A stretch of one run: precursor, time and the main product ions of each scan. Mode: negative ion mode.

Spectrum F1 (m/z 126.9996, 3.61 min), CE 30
mz,intensity
104.6282,100
113.0390,87

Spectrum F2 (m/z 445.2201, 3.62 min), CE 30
mz,intensity
331.2674,100
201.1762,39
313.2562,33
144.0940,25

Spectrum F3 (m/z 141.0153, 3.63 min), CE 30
mz,intensity
71.0188,100
90.4044,99
90.2006,98

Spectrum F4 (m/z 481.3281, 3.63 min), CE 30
mz,intensity
391.2321,100
333.7362,56
141.3604,46
183.6940,44
234.7044,42
305.0775,40

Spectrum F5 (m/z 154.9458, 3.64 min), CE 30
mz,intensity
154.9457,100
72.9913,3
94.9789,1

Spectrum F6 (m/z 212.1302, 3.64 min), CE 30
mz,intensity
148.1115,100
146.0958,48
92.0490,35
140.9998,29
136.0420,27
156.0107,24
134.0263,7

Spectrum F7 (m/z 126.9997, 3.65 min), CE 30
mz,intensity
71.6826,100

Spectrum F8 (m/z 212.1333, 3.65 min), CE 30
mz,intensity
148.1115,100
146.0958,48
140.9998,34
92.0489,29
136.0422,22
156.0106,20
212.1310,6
134.0264,6

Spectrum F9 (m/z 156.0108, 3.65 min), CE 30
mz,intensity
156.0108,100
92.0490,45
79.9793,2
78.9717,2
82.0951,1

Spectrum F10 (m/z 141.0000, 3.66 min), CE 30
mz,intensity
76.2568,100
72.2191,92

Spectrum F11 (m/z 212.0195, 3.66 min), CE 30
mz,intensity
148.1115,100
146.0958,48
141.0000,34
92.0489,33
136.0422,21
156.0108,19
212.0232,8
134.0266,5

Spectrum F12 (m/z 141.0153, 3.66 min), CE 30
mz,intensity
141.0168,100
79.2062,83
104.6132,76
78.5359,69

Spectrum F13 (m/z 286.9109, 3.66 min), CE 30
mz,intensity
232.9234,100
214.9126,5

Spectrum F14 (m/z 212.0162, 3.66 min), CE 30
mz,intensity
148.1116,100
146.0958,48
140.9997,35
92.0489,33
156.0110,22
136.0421,22
134.0268,6

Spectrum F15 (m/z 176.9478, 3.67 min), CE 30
mz,intensity
156.9414,100
176.9480,18
158.9371,12
94.9790,11

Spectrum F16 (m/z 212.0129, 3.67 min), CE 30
mz,intensity
148.1115,100
146.0958,47
140.9999,32
92.0489,30
136.0421,24
156.0109,23
134.0264,5

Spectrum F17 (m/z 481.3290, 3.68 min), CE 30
mz,intensity
391.2337,100
109.6508,52
73.2309,47
114.2281,47
166.9956,45

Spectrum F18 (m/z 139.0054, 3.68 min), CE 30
mz,intensity
96.9585,100
139.0057,31
81.1956,5
127.0960,5
75.4346,5

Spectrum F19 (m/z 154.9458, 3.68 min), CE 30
mz,intensity
154.9457,100
72.9917,1

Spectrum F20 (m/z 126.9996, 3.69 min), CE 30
mz,intensity
70.6424,100
84.0182,99
86.6744,96

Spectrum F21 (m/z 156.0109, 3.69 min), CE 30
mz,intensity
156.0109,100
92.0489,46
79.9796,2
78.9717,1

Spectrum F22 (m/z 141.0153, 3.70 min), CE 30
mz,intensity
99.3777,100
131.0582,89
114.4538,80
75.6403,77
80.0245,76
74.7221,73
74.0376,71

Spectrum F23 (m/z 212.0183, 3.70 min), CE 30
mz,intensity
148.1115,100
146.0958,42
92.0489,29
140.9999,28
136.0420,20
156.0109,20
134.0267,6

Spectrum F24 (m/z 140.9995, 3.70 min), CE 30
mz,intensity
74.1404,100

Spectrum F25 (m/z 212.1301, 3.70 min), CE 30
mz,intensity
148.1115,100
146.0958,52
140.9997,36
92.0490,31
136.0421,25
156.0111,24
134.0263,5

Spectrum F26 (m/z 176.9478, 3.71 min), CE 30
mz,intensity
156.9414,100
176.9483,18
158.9371,11
94.9789,10

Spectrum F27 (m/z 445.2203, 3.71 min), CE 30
mz,intensity
331.2666,100
313.2569,36
203.0175,19
192.1802,17

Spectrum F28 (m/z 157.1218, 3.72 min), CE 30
mz,intensity
157.1218,100
113.9246,49
98.9375,13
75.0072,9
93.0524,5
96.9750,4
113.0583,3
143.0504,3

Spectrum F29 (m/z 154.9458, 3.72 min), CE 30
mz,intensity
154.9457,100
72.9914,3
95.8838,1

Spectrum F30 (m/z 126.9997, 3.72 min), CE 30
mz,intensity
98.5616,100

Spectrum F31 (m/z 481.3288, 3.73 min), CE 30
mz,intensity
391.2329,100
201.0774,31
300.7642,22
199.9205,19
181.9509,19
352.8721,18

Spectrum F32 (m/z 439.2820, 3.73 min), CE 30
mz,intensity
203.0226,100
144.8843,84
279.1922,84
145.9992,82

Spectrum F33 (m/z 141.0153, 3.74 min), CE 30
mz,intensity
113.1948,100
77.4481,85
129.8284,81

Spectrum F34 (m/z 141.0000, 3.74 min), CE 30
mz,intensity
76.1304,100
84.0753,95
102.6850,95
80.2974,94
106.5096,88
107.0035,88
82.4077,82

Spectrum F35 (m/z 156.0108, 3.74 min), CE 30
mz,intensity
156.0109,100
92.0489,48
79.9796,2
78.9716,2

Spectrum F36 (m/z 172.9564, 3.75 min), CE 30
mz,intensity
154.9457,100
172.9564,22

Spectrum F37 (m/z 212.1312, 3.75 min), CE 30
mz,intensity
148.1115,100
146.0958,47
92.0490,35
140.9999,32
156.0108,23
136.0421,22

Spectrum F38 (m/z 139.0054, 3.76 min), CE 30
mz,intensity
96.9586,100
139.0056,23
73.3643,4
108.3973,4

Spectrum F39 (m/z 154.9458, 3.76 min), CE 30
mz,intensity
154.9458,100
72.9915,3

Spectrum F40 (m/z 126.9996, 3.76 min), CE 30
mz,intensity
120.4505,100
98.2917,95
116.4798,80
89.9400,79
94.9780,74

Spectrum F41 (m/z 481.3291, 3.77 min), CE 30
mz,intensity
391.2326,100
203.7731,32
264.1444,25
291.9567,23

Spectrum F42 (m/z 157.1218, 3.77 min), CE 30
mz,intensity
157.1218,100
113.9247,53
98.9378,5
96.9744,5
93.0525,4
75.0072,4
113.0960,3
138.0556,3
85.9238,2

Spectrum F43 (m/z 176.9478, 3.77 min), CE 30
mz,intensity
156.9415,100
176.9476,19
158.9370,11
94.9790,10

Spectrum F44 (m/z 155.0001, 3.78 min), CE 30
mz,intensity
72.9915,100

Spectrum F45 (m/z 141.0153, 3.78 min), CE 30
mz,intensity
107.6587,100
90.6140,82
72.4405,82

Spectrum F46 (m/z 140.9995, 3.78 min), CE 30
mz,intensity
100.4515,100
97.1100,96
88.8204,90

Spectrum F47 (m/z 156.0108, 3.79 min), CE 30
mz,intensity
156.0108,100
92.0489,45
78.9717,2
79.9795,1

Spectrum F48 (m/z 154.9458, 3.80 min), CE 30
mz,intensity
154.9458,100
72.9914,3

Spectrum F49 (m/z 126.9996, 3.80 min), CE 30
mz,intensity
83.0579,100
119.2232,98
89.3829,98

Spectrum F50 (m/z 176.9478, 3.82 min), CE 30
mz,intensity
156.9414,100
176.9483,19
94.9789,15
158.9366,10

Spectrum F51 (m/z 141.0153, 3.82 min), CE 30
mz,intensity
84.6094,100
96.8611,80

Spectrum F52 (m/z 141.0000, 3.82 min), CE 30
mz,intensity
101.3767,100

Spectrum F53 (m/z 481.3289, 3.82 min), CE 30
mz,intensity
391.2327,100
191.1391,49
93.0415,42
171.8899,42

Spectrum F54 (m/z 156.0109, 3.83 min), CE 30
mz,intensity
156.0109,100
92.0489,47
79.9796,4
78.9716,2

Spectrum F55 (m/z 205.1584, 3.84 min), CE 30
mz,intensity
205.1585,100
162.9075,2
85.3081,2
71.0520,2

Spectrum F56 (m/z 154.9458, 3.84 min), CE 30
mz,intensity
154.9458,100
72.9914,3
150.0775,1

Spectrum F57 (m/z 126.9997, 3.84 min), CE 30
mz,intensity
92.0969,100
98.1243,96
91.8964,85
124.1386,83
119.8997,82
101.9375,79
109.0643,73
73.0589,72
70.0513,68

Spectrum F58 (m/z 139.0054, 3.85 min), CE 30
mz,intensity
96.9585,100
139.0059,24
74.7407,5
125.1099,4

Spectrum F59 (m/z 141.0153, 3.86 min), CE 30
mz,intensity
82.5328,100
84.3766,77
137.4120,76

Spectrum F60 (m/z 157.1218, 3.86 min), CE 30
mz,intensity
157.1218,100
113.9245,56
98.9376,11
75.0073,5
93.0522,5
113.0961,4
96.9747,4

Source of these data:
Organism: Homo sapiens
Mass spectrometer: Thermo Q Exactive Plus Orbitrap
Study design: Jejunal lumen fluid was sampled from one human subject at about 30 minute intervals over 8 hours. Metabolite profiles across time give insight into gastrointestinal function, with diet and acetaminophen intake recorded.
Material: jejunum lumen supernatant
Time: time point 20
Method: CSH, negative mode
Sample: factor: Time point 20
Study: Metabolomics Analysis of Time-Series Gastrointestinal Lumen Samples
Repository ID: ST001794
